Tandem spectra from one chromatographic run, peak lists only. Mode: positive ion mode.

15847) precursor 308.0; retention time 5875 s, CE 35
strong (>30%): 243.9 265.9 279.9 307.9
medium (5-30%): 201.9 245.0 290.1
weak (<5%): 164.0 174.9 179.9 207.9 208.9 237.9 240.1 248.1 250.0 262.0 272.0 280.8 291.1

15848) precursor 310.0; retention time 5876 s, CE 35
strong (>30%): 267.9 281.9 309.9
medium (5-30%): 203.9 244.0 245.2 246.0 292.0
weak (<5%): 175.0 177.0 201.8 208.0 208.9 210.0 211.0 225.0 240.0 247.1 252.1 268.9 273.9 291.4

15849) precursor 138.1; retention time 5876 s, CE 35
strong (>30%): 137.9

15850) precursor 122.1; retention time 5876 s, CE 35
strong (>30%): 121.9

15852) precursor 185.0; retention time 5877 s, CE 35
strong (>30%): 140.9 143.7
weak (<5%): 184.8

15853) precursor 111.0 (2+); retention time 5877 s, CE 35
strong (>30%): 90.3 110.9
medium (5-30%): 99.3
weak (<5%): 131.3

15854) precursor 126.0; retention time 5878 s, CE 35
strong (>30%): 84.9 125.8
weak (<5%): 105.5 107.8

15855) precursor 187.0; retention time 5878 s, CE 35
strong (>30%): 142.8 145.7
weak (<5%): 141.0 163.8 166.3 186.9

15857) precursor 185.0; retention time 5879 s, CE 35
strong (>30%): 140.8 143.7
weak (<5%): 184.9

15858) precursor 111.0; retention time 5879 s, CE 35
strong (>30%): 90.3 110.8
medium (5-30%): 99.4

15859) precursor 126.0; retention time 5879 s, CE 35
strong (>30%): 84.8 125.8
medium (5-30%): 105.4
weak (<5%): 107.9

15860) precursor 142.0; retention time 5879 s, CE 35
strong (>30%): 141.8
medium (5-30%): 97.8
weak (<5%): 113.9 121.5 124.1

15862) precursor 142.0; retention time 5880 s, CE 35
strong (>30%): 141.8
medium (5-30%): 97.8
weak (<5%): 113.9 121.4 124.0 133.0

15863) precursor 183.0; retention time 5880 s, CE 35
strong (>30%): 141.8
weak (<5%): 138.9 182.9

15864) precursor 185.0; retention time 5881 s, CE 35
strong (>30%): 140.9 143.7
weak (<5%): 167.0 184.9

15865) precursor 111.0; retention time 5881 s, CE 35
strong (>30%): 90.3 110.8
medium (5-30%): 99.2
weak (<5%): 89.1

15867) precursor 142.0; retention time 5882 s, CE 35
strong (>30%): 141.8
medium (5-30%): 97.8
weak (<5%): 100.9 113.9 123.8

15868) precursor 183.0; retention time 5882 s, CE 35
strong (>30%): 141.8
weak (<5%): 138.9 182.8

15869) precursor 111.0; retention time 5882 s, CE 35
strong (>30%): 90.2 110.7
medium (5-30%): 99.2

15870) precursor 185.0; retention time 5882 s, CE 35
strong (>30%): 140.8 143.7
medium (5-30%): 184.9
weak (<5%): 161.8 164.3 167.0

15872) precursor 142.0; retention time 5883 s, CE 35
strong (>30%): 141.9
medium (5-30%): 97.8
weak (<5%): 113.8 121.5

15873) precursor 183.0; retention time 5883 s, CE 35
strong (>30%): 141.8
weak (<5%): 138.9 182.8

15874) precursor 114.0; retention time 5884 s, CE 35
strong (>30%): 93.2 113.7
medium (5-30%): 102.3
weak (<5%): 85.0 86.0

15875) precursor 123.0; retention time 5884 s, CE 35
strong (>30%): 122.8
medium (5-30%): 113.8
weak (<5%): 81.9 94.8

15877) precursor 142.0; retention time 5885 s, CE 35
strong (>30%): 141.7
medium (5-30%): 97.8
weak (<5%): 113.8 121.4 124.0 132.9

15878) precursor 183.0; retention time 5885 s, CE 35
strong (>30%): 141.8
weak (<5%): 138.9 182.8

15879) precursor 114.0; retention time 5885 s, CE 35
strong (>30%): 93.3 113.7
medium (5-30%): 102.2
weak (<5%): 85.9

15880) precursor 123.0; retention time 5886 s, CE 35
strong (>30%): 122.8
medium (5-30%): 113.8
weak (<5%): 94.9 102.0 104.9

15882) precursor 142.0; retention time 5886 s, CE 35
strong (>30%): 141.8
medium (5-30%): 97.9
weak (<5%): 113.9 123.9

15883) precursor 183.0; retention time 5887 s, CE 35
strong (>30%): 141.8
weak (<5%): 123.0 139.0 182.8

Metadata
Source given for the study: Solanum lycopersicum
Mass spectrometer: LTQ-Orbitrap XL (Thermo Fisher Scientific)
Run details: tissue: fruit; dev stage: stage 2 fruit; organism: Solanum lycopersicum; isolate: KTP001
Title: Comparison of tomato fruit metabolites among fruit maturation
